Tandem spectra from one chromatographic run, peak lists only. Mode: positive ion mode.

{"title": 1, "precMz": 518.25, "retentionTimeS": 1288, "peak_list": [[476.1243, 1], [490.4857, 2], [491.2949, 8], [501.1926, 3], [502.1657, 15], [503.2298, 100], [504.1804, 69]]}

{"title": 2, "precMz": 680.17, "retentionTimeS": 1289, "peak_list": [[221.0601, 2], [265.1098, 2], [291.2524, 4], [309.1214, 2], [335.3982, 1], [353.0091, 1], [467.3178, 2], [535.2596, 13], [536.2745, 3], [555.3719, 1], [573.3762, 2], [617.3632, 2], [643.3763, 2], [661.3618, 100], [662.3411, 37], [663.3062, 6], [678.6133, 1]]}

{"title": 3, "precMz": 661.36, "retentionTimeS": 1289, "peak_list": [[193.0789, 5], [209.0960, 3], [221.0831, 11], [235.0635, 6], [255.2372, 3], [265.0613, 7], [278.9785, 6], [291.3218, 47], [292.2936, 4], [296.7957, 5], [299.1721, 6], [309.2065, 12], [315.2202, 4], [335.2344, 11], [341.3049, 9], [343.2689, 7], [353.1129, 7], [359.1296, 4], [379.1799, 4], [385.1769, 4], [403.1671, 4], [405.3661, 4], [423.3036, 3], [429.1800, 4], [447.2589, 13], [467.3385, 8], [491.2870, 8], [535.2355, 100], [536.2864, 4], [555.2600, 5], [573.3603, 14], [605.2445, 10], [606.5108, 6], [617.4096, 18], [643.3588, 4], [654.2913, 3]]}

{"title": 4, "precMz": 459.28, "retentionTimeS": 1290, "peak_list": [[131.0855, 3], [132.9813, 82], [175.0068, 9], [177.0448, 100], [179.0415, 3], [195.1743, 3], [219.0360, 5], [221.0863, 43], [223.1641, 6], [239.1245, 14], [264.1683, 1], [265.0939, 53], [267.0897, 4], [283.2071, 19], [309.1986, 35], [327.1674, 29], [353.2020, 26], [355.2191, 2], [371.2715, 90], [396.6815, 3], [397.4410, 10], [415.3220, 80], [441.1508, 18]]}

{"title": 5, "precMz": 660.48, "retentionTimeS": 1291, "peak_list": [[221.0175, 2], [228.8335, 5], [309.2294, 2], [327.2743, 2], [371.2794, 3], [397.2449, 2], [415.2664, 100], [416.3629, 12], [459.3071, 8], [460.2372, 14], [461.2449, 3], [475.1384, 15], [476.1316, 1], [617.3455, 2], [642.3139, 7], [643.1267, 4]]}

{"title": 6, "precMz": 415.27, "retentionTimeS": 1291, "peak_list": [[131.1430, 5], [132.9781, 100], [135.0877, 1], [175.0564, 4], [177.0129, 82], [178.1746, 1], [179.1653, 2], [195.0843, 6], [218.9613, 4], [221.0713, 46], [223.0039, 2], [239.0695, 10], [265.1245, 36], [267.0109, 3], [283.0939, 13], [309.1466, 26], [311.0497, 3], [327.2187, 56], [328.3032, 1], [353.2454, 5], [371.2953, 50], [397.1131, 12]]}

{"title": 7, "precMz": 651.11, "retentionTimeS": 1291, "peak_list": [[305.2278, 2], [306.3740, 1], [350.2350, 2], [354.0670, 31], [355.1066, 8], [371.8360, 5], [372.8464, 1], [438.0585, 1], [439.1927, 1], [446.1829, 2], [465.0065, 12], [473.3730, 2], [474.0082, 26], [478.4185, 2], [492.3512, 1], [530.0614, 6], [531.1011, 31], [532.0709, 3], [544.2283, 1], [557.1482, 31], [557.9811, 100], [607.1981, 1], [608.1596, 1], [618.0180, 1], [622.2036, 4], [623.1446, 1], [632.2933, 52], [633.3661, 12], [634.3452, 2], [649.5645, 7]]}

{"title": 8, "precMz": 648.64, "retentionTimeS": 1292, "peak_list": [[221.0301, 1], [265.0997, 2], [279.2106, 2], [299.2269, 1], [305.2518, 6], [309.1159, 1], [331.1073, 1], [340.0716, 1], [349.2606, 4], [350.1807, 1], [353.9965, 35], [371.8666, 5], [410.1628, 2], [416.2461, 2], [437.0166, 2], [481.2704, 2], [491.3004, 5], [530.0596, 33], [543.2733, 3], [554.2273, 10], [555.2052, 7], [556.1930, 3], [585.2923, 1], [587.2394, 4], [588.2680, 2], [589.2813, 2], [603.2883, 3], [604.2609, 2], [606.1650, 1], [607.2075, 2], [615.2104, 8], [616.2990, 3], [617.2398, 1], [621.1339, 7], [631.3408, 100], [632.3732, 30]]}

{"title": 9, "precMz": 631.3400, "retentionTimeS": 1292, "peak_list": [[177.1497, 7], [189.0934, 6], [193.1832, 4], [209.0874, 12], [211.1971, 6], [216.7847, 3], [221.0971, 13], [235.1744, 15], [255.1854, 9], [261.1592, 27], [265.0845, 5], [271.0677, 7], [279.1663, 18], [299.2022, 21], [303.3728, 14], [305.2830, 100], [306.2246, 5], [309.1785, 7], [315.2204, 4], [323.0672, 5], [331.3617, 7], [333.3586, 3], [349.2379, 62], [353.3315, 6], [359.2390, 5], [366.9746, 4], [392.9596, 5], [397.1642, 3], [403.2589, 6], [411.1396, 4], [447.2247, 7], [491.3060, 68], [499.2115, 10], [527.4360, 4], [543.3057, 30], [587.3267, 47]]}

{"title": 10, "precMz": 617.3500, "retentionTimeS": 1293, "peak_list": [[175.0604, 6], [177.0987, 20], [191.1525, 14], [193.0307, 5], [211.1208, 7], [221.1199, 8], [235.1728, 12], [247.1867, 23], [255.2055, 10], [261.1154, 5], [265.1927, 17], [271.0583, 4], [273.2030, 7], [279.0932, 18], [289.1600, 6], [291.2121, 100], [296.9907, 6], [299.1475, 18], [305.1920, 8], [309.0990, 15], [315.2828, 6], [317.1680, 16], [334.6932, 7], [335.3179, 50], [343.2026, 6], [353.1833, 7], [359.3512, 5], [397.3171, 4], [403.3021, 12], [423.1274, 7], [485.3314, 14], [491.3164, 50], [511.1843, 6], [529.3277, 31], [573.3050, 31], [598.9507, 7]]}

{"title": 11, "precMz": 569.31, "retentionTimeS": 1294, "peak_list": [[160.8812, 7], [175.1745, 7], [177.0860, 41], [195.1188, 2], [198.9096, 16], [204.9914, 3], [218.9780, 2], [221.0900, 33], [239.1804, 2], [243.1913, 60], [249.0135, 3], [265.0870, 28], [267.1876, 7], [283.1901, 5], [287.1718, 54], [309.0850, 31], [322.1360, 2], [323.9500, 2], [327.2471, 9], [331.1282, 3], [349.1061, 6], [353.2512, 14], [371.3323, 16], [387.4543, 2], [393.2185, 8], [397.2908, 11], [415.3099, 100], [419.1001, 3], [437.2441, 17], [463.1564, 10], [481.3982, 45], [509.3828, 2], [525.4007, 42], [550.3973, 5], [551.2342, 6], [553.3111, 3]]}

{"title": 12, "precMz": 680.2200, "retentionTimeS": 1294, "peak_list": [[221.0553, 1], [265.2109, 2], [291.3253, 3], [309.0788, 1], [335.1538, 2], [467.3503, 1], [511.3650, 1], [535.2699, 11], [536.3217, 4], [555.2620, 1], [573.3127, 2], [617.2581, 2], [618.4728, 1], [643.1520, 1], [661.2878, 100], [662.3575, 35], [663.3542, 10]]}

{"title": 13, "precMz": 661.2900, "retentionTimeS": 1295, "peak_list": [[191.1256, 2], [209.1464, 4], [219.1215, 3], [221.0951, 4], [235.1336, 10], [253.0151, 3], [255.0042, 3], [265.1609, 7], [273.2878, 3], [279.2582, 4], [291.2817, 53], [297.1824, 4], [299.2608, 3], [309.1453, 8], [315.0597, 4], [319.3668, 3], [335.2014, 11], [341.2660, 6], [343.2649, 11], [353.1585, 5], [379.0733, 3], [385.3643, 3], [403.3037, 3], [423.4871, 5], [428.9830, 3], [441.3124, 2], [447.3385, 10], [467.3304, 14], [485.2938, 4], [491.2496, 8], [511.5003, 2], [535.1736, 100], [573.3348, 12], [605.4051, 6], [617.3360, 16], [643.4103, 5]]}

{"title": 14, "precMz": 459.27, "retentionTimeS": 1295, "peak_list": [[131.0445, 5], [133.0525, 86], [161.1526, 3], [175.1074, 11], [176.9859, 100], [177.9992, 3], [179.0914, 1], [194.8155, 2], [219.0598, 6], [221.0666, 44], [223.2362, 6], [239.1198, 9], [265.0590, 48], [266.2828, 1], [267.1294, 5], [283.1188, 11], [307.1694, 1], [309.2319, 29], [327.2161, 24], [353.1938, 40], [371.3222, 65], [372.3098, 2], [397.2315, 9], [415.3174, 62], [416.2064, 1], [441.1768, 12]]}

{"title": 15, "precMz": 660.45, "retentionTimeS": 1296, "peak_list": [[221.0608, 1], [228.8752, 5], [265.1585, 2], [309.2165, 2], [327.2741, 2], [371.3636, 2], [397.1204, 1], [415.2158, 100], [416.3595, 5], [459.2303, 10], [460.2576, 12], [461.4021, 2], [475.1327, 15], [617.3162, 1], [641.2457, 2], [642.3769, 7], [643.1705, 3]]}

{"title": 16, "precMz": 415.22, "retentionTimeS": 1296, "peak_list": [[131.0739, 5], [132.9866, 100], [135.1451, 2], [175.1201, 4], [177.1018, 73], [179.1714, 1], [195.0764, 4], [219.0009, 3], [221.0234, 41], [223.1428, 4], [239.2169, 9], [263.1873, 2], [265.0573, 15], [283.2567, 8], [309.1357, 28], [327.2636, 58], [328.1014, 2], [353.2226, 7], [371.2903, 44], [372.2022, 1], [397.2464, 7]]}

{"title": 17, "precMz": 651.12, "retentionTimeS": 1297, "peak_list": [[354.0791, 35], [355.0471, 8], [371.9415, 5], [372.8627, 1], [439.0964, 1], [446.0831, 3], [465.1336, 12], [473.9385, 31], [530.2349, 6], [531.1407, 34], [532.1866, 3], [557.2582, 36], [557.9978, 100], [588.3681, 1], [608.2224, 1], [622.1054, 3], [632.3072, 35], [633.3206, 9], [649.5402, 3]]}

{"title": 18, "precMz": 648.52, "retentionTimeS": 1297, "peak_list": [[221.0431, 1], [233.0850, 2], [235.1761, 1], [262.0575, 1], [265.0065, 2], [279.1024, 2], [305.3224, 6], [306.3232, 2], [309.2390, 1], [331.2920, 2], [349.2147, 4], [354.0312, 44], [371.3581, 1], [371.9872, 7], [392.9937, 2], [410.1399, 2], [415.3697, 2], [416.2712, 2], [436.9660, 3], [491.2423, 4], [492.1400, 1], [530.0338, 47], [543.2391, 3], [554.2606, 6], [555.2283, 3], [556.1622, 2], [587.3034, 3], [603.2597, 3], [604.2433, 1], [607.1470, 2], [613.2634, 1], [615.2982, 5], [616.2426, 3], [621.2020, 10], [631.3093, 100], [632.3130, 26]]}

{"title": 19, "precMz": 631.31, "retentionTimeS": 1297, "peak_list": [[173.0818, 5], [175.0735, 3], [177.1393, 12], [191.0973, 6], [217.1467, 5], [219.0726, 3], [221.1288, 9], [235.2236, 12], [237.1199, 3], [253.3023, 3], [255.2083, 6], [261.1616, 24], [265.0755, 12], [279.0897, 12], [297.0582, 8], [299.1619, 14], [305.1969, 100], [309.1597, 7], [315.2218, 5], [323.2817, 8], [331.3281, 13], [349.3038, 53], [359.1466, 4], [367.1554, 5], [387.1268, 5], [393.1402, 4], [403.3350, 11], [436.9665, 7], [447.1736, 4], [455.4269, 5], [491.2499, 39], [499.3531, 7], [525.1529, 3], [543.3320, 22], [587.4260, 25], [613.3431, 6]]}

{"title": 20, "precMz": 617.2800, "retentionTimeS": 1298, "peak_list": [[173.1502, 4], [175.0680, 11], [177.1742, 17], [191.0194, 9], [193.1960, 5], [208.9902, 6], [211.0614, 6], [217.1859, 4], [218.9915, 3], [221.1151, 9], [235.1024, 13], [247.1836, 34], [255.1421, 7], [265.1432, 16], [273.2791, 8], [279.1334, 15], [289.1626, 6], [291.2113, 100], [299.1254, 17], [309.1227, 9], [315.2982, 5], [317.2155, 24], [327.1220, 3], [335.1912, 62], [343.4031, 3], [353.2687, 5], [359.1946, 5], [397.1466, 6], [403.2564, 10], [447.2551, 9], [485.1821, 8], [491.3690, 44], [511.1648, 5], [529.3755, 43], [573.3569, 30], [599.5266, 5]]}

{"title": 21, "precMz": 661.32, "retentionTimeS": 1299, "peak_list": [[209.0993, 4], [218.9296, 3], [221.0605, 9], [235.1222, 15], [237.2289, 3], [253.2173, 6], [255.1893, 7], [265.0289, 10], [291.3026, 52], [297.1017, 3], [299.1794, 4], [309.0754, 15], [315.2363, 5], [323.1865, 8], [335.1851, 14], [343.2077, 8], [353.0807, 7], [379.0402, 3], [385.2197, 4], [397.2476, 4], [423.1473, 6], [429.2701, 5], [431.1714, 3], [447.2363, 6], [467.2715, 7], [485.3981, 2], [491.2563, 8], [511.3187, 8], [517.2125, 3], [529.4263, 2], [535.2335, 100], [555.1232, 8], [573.3623, 17], [605.5128, 5], [617.3754, 19], [642.9662, 3]]}

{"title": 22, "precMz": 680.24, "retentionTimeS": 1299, "peak_list": [[265.1414, 2], [291.2488, 4], [309.2615, 1], [335.2244, 2], [353.0966, 1], [467.3248, 1], [535.2897, 12], [536.2489, 3], [555.5483, 1], [573.3482, 2], [617.4731, 2], [643.1550, 1], [661.3603, 100], [662.3619, 37], [663.3537, 9]]}

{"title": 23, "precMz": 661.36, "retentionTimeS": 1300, "peak_list": [[191.1321, 4], [209.0403, 5], [219.0693, 3], [221.1982, 7], [235.1776, 8], [247.2619, 3], [253.0891, 3], [255.2766, 5], [265.1273, 7], [279.2655, 5], [291.2034, 48], [299.1886, 7], [309.2178, 7], [335.2217, 13], [341.1083, 5], [343.1943, 5], [353.2391, 3], [379.1572, 6], [385.1528, 6], [397.1578, 3], [403.2976, 4], [405.1481, 4], [423.3154, 3], [429.2449, 7], [441.3182, 3], [447.3590, 9], [467.2972, 7], [491.2908, 7], [511.3288, 3], [535.2606, 100], [536.3430, 3], [555.3115, 4], [573.3099, 12], [605.4301, 9], [617.4007, 20], [643.4971, 4]]}

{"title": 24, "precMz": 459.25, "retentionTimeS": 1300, "peak_list": [[130.9909, 6], [133.0677, 94], [174.9497, 6], [177.0735, 100], [179.0874, 1], [195.1419, 4], [219.1954, 3], [221.0629, 49], [223.1999, 11], [239.1172, 7], [263.0863, 1], [265.1729, 40], [267.3192, 7], [283.1205, 16], [309.2023, 40], [327.2897, 17], [351.1274, 1], [353.2712, 27], [371.2914, 65], [397.2487, 10], [415.3360, 78], [441.2579, 18]]}

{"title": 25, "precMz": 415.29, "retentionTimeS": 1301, "peak_list": [[130.9166, 3], [133.0002, 100], [175.0578, 6], [177.0206, 81], [177.9879, 2], [219.1057, 4], [221.1267, 30], [222.9062, 4], [239.1944, 8], [265.1390, 33], [283.1043, 9], [309.0546, 20], [327.2126, 45], [353.1255, 5], [371.2497, 51], [372.3066, 2], [397.2743, 14], [398.4293, 3]]}

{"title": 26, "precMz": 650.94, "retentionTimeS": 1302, "peak_list": [[354.0917, 55], [355.1452, 7], [371.8242, 8], [410.2653, 2], [437.0332, 2], [446.1096, 2], [465.1177, 12], [473.8777, 31], [530.0272, 31], [531.0869, 29], [532.1154, 4], [556.3707, 1], [557.2328, 29], [558.0221, 100], [589.3298, 1], [607.2271, 1], [621.1797, 6], [622.2004, 3], [632.2921, 28], [633.3503, 6]]}

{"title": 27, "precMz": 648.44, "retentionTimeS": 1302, "peak_list": [[221.1660, 1], [233.0562, 2], [261.2125, 2], [262.0765, 1], [265.1358, 2], [279.2093, 2], [299.1442, 2], [305.2417, 6], [309.1827, 2], [340.0656, 1], [349.1406, 5], [354.1118, 53], [367.1317, 1], [371.7731, 8], [393.1494, 1], [410.1359, 2], [415.3210, 1], [416.3206, 2], [437.1142, 4], [460.0995, 1], [491.2614, 4], [530.0928, 51], [543.3318, 2], [554.1899, 4], [555.1890, 3], [556.2173, 2], [587.3698, 2], [588.1822, 1], [603.2364, 1], [606.0842, 2], [607.1291, 3], [615.1954, 3], [616.2097, 1], [621.1345, 8], [631.3134, 100], [632.4082, 17]]}

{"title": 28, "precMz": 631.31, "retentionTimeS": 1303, "peak_list": [[175.1343, 4], [177.1816, 5], [191.1014, 5], [209.0672, 5], [211.1291, 5], [217.1122, 4], [219.1305, 4], [221.0669, 10], [235.1394, 14], [253.1571, 4], [261.1790, 31], [265.2435, 12], [279.1625, 13], [287.3116, 3], [297.1396, 7], [299.2235, 13], [303.3537, 3], [305.3315, 100], [309.0783, 10], [315.1570, 3], [331.3245, 19], [349.1417, 53], [353.2182, 6], [359.1267, 4], [375.4446, 4], [393.0009, 6], [397.1174, 4], [403.3059, 10], [437.0677, 5], [447.3682, 4], [455.1932, 6], [491.3567, 30], [499.1344, 5], [527.1110, 3], [543.3306, 21], [587.4188, 26]]}

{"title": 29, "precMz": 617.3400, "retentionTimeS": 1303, "peak_list": [[177.0692, 13], [191.1449, 3], [209.1538, 4], [221.1374, 10], [235.0663, 16], [247.1913, 22], [255.2054, 7], [261.2587, 3], [265.1858, 13], [271.2142, 5], [273.2133, 7], [279.1073, 16], [289.2759, 13], [291.3179, 100], [299.1520, 18], [305.2196, 13], [309.1649, 9], [315.2895, 5], [317.2981, 14], [323.2660, 6], [335.1902, 51], [353.3916, 6], [359.1880, 5], [361.2295, 3], [367.2639, 4], [378.9874, 6], [397.2867, 4], [403.3388, 6], [441.2270, 4], [447.2889, 6], [485.2062, 5], [491.2494, 51], [511.3876, 4], [529.2425, 27], [573.3675, 27], [599.1359, 4]]}

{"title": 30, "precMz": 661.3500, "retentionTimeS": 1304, "peak_list": [[193.0782, 4], [209.0834, 7], [219.0738, 5], [221.0275, 7], [235.0629, 10], [253.1970, 3], [255.0927, 7], [265.0010, 8], [291.2372, 60], [297.0755, 4], [299.1823, 5], [309.0774, 11], [319.3226, 3], [323.0259, 3], [335.2336, 19], [341.1913, 3], [343.2109, 10], [353.0918, 6], [359.4069, 3], [385.2311, 3], [403.1945, 5], [423.1340, 4], [425.2247, 3], [429.0903, 7], [431.2130, 3], [441.1270, 4], [447.2626, 13], [467.4037, 6], [469.2602, 6], [491.1910, 7], [535.2919, 100], [555.2599, 7], [573.3250, 17], [605.5045, 4], [617.3699, 24], [643.5353, 3]]}

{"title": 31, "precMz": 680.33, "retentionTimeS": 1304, "peak_list": [[221.1551, 1], [265.2175, 2], [291.2565, 5], [309.1661, 1], [335.1628, 1], [353.1895, 1], [467.4218, 2], [535.2673, 12], [536.2619, 4], [555.3066, 1], [573.3451, 2], [574.3807, 1], [617.3439, 2], [618.4564, 1], [643.1870, 1], [661.3537, 100], [662.3070, 39], [663.3200, 12]]}

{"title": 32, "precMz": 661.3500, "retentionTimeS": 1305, "peak_list": [[193.1359, 4], [209.1086, 3], [219.1082, 4], [221.0396, 11], [235.1608, 15], [253.1452, 6], [255.1599, 5], [265.1597, 10], [279.1236, 6], [291.3053, 68], [299.2648, 9], [309.1887, 15], [319.3683, 5], [335.2112, 20], [341.1776, 5], [343.3674, 7], [353.2484, 6], [359.2889, 4], [379.0125, 4], [385.2298, 4], [397.2098, 5], [403.1951, 7], [423.2411, 4], [429.1428, 3], [447.2131, 13], [467.3062, 10], [469.1759, 4], [485.3125, 4], [491.2897, 9], [511.3290, 6], [529.3970, 7], [535.3351, 100], [555.3304, 5], [573.3818, 22], [605.2297, 8], [617.3033, 25]]}

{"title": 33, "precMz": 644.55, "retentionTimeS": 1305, "peak_list": [[177.0391, 1], [221.0452, 2], [265.1055, 3], [283.2070, 1], [309.1026, 2], [327.1967, 1], [353.2161, 2], [371.2806, 4], [415.3213, 3], [441.1618, 2], [459.2689, 100], [460.2783, 10], [627.2672, 19], [628.2793, 2]]}

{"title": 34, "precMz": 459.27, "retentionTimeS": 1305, "peak_list": [[131.0100, 4], [133.0680, 75], [175.0374, 7], [177.0861, 100], [179.1640, 3], [195.1800, 4], [201.2507, 2], [219.1151, 3], [221.1013, 36], [222.1072, 2], [223.2216, 8], [239.0922, 5], [265.0006, 37], [267.1694, 5], [283.2528, 10], [284.3555, 1], [309.0289, 29], [311.2780, 1], [327.1270, 20], [353.1728, 21], [354.4232, 1], [371.1663, 59], [397.2529, 7], [415.3011, 60], [416.2289, 3], [441.2487, 16]]}

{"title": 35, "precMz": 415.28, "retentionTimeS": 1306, "peak_list": [[130.9668, 3], [133.0375, 100], [134.0331, 2], [175.0576, 6], [177.0850, 70], [179.1677, 2], [195.1409, 1], [219.1223, 3], [220.9335, 33], [223.2309, 4], [239.1714, 6], [265.1616, 19], [267.1871, 2], [283.1971, 6], [309.2091, 32], [327.2036, 49], [328.2473, 3], [353.1401, 10], [371.1739, 42], [372.4581, 3], [397.2484, 20], [398.3067, 3]]}

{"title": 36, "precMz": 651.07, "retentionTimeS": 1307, "peak_list": [[354.0945, 30], [355.0786, 5], [371.7768, 6], [446.1594, 2], [465.0315, 14], [473.8376, 30], [530.1490, 5], [531.1204, 29], [532.1657, 3], [557.2289, 33], [558.0150, 100], [622.1832, 2], [632.3294, 23], [633.3568, 6]]}

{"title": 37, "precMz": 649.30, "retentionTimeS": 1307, "peak_list": [[233.0911, 2], [261.1835, 1], [262.0703, 2], [265.0916, 1], [299.1183, 2], [305.2967, 5], [309.2335, 2], [331.3487, 2], [349.2363, 4], [354.0552, 58], [355.0569, 9], [367.1895, 2], [371.8770, 9], [372.9711, 2], [410.1175, 3], [411.1807, 2], [415.2866, 1], [437.0958, 5], [461.1901, 1], [491.3298, 3], [492.3773, 1], [530.0455, 62], [531.1829, 14], [543.3087, 3], [555.2968, 2], [556.5058, 2], [557.2250, 5], [587.2548, 2], [588.1780, 1], [589.3376, 2], [606.0475, 2], [607.2102, 4], [621.1087, 11], [622.2890, 4], [631.3405, 100], [632.4413, 34]]}

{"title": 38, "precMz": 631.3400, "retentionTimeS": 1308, "peak_list": [[175.0356, 5], [176.9655, 8], [189.0946, 6], [193.0913, 7], [209.0902, 6], [211.1037, 4], [221.0399, 7], [235.0271, 12], [237.2251, 3], [255.1745, 8], [261.2147, 22], [265.0484, 11], [270.9658, 3], [279.0825, 12], [287.2377, 6], [299.1425, 18], [303.2346, 5], [305.2837, 100], [309.1313, 8], [315.2462, 5], [323.1534, 5], [331.2402, 15], [349.2937, 40], [353.1478, 3], [359.2999, 7], [397.1846, 5], [403.1729, 9], [447.2727, 6], [481.1695, 3], [491.2271, 55], [499.3598, 3], [525.6989, 2], [543.3725, 23], [587.4161, 18], [607.3525, 4], [613.3282, 3]]}

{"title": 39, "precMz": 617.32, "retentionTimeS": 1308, "peak_list": [[177.1225, 17], [191.1141, 9], [193.1254, 6], [209.0750, 7], [219.1334, 6], [221.0745, 13], [235.1788, 15], [247.1812, 24], [255.1649, 10], [265.1505, 11], [273.2430, 6], [279.1495, 15], [289.2655, 6], [291.2449, 100], [299.0929, 13], [309.0865, 18], [315.2291, 4], [317.2365, 19], [335.2430, 57], [353.2208, 6], [359.2601, 7], [367.2227, 4], [379.1664, 4], [397.1974, 7], [403.2808, 12], [423.2065, 6], [425.2234, 5], [447.2083, 4], [485.3011, 12], [491.3592, 42], [511.1067, 8], [513.3168, 4], [529.3462, 37], [572.8788, 6], [573.4836, 27], [599.2737, 7]]}

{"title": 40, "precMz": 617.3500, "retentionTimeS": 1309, "peak_list": [[175.1400, 12], [177.0175, 13], [191.0869, 8], [209.0474, 7], [220.9733, 13], [227.2691, 7], [228.2596, 6], [235.0813, 16], [247.2590, 32], [255.2137, 10], [261.1141, 5], [265.1980, 13], [271.2504, 6], [273.2269, 11], [279.1417, 20], [289.1976, 10], [291.3261, 100], [296.8412, 8], [299.1458, 22], [305.1377, 7], [309.0987, 14], [315.3668, 6], [317.2711, 22], [335.1983, 59], [353.1757, 5], [359.2263, 5], [403.2509, 15], [425.2141, 5], [447.2125, 6], [485.3503, 11], [491.2123, 53], [529.3150, 37], [556.9905, 13], [573.2942, 46], [586.3809, 10], [599.2133, 40]]}

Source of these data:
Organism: Pelagomonas sp.
Instrument: LTQ XL
Preparation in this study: Total lipid extracts of phytoplankton cultures analysed by LC-MS on an LTQ XL in positive ion mode.
Method: LTQ XL, positive mode
Medium: iron-free medium
Extract: total lipid extract
Strain: CCMP1756
Project: Eukaryotic marine phytoplankton cultures total lipid extracts positive mode
MassIVE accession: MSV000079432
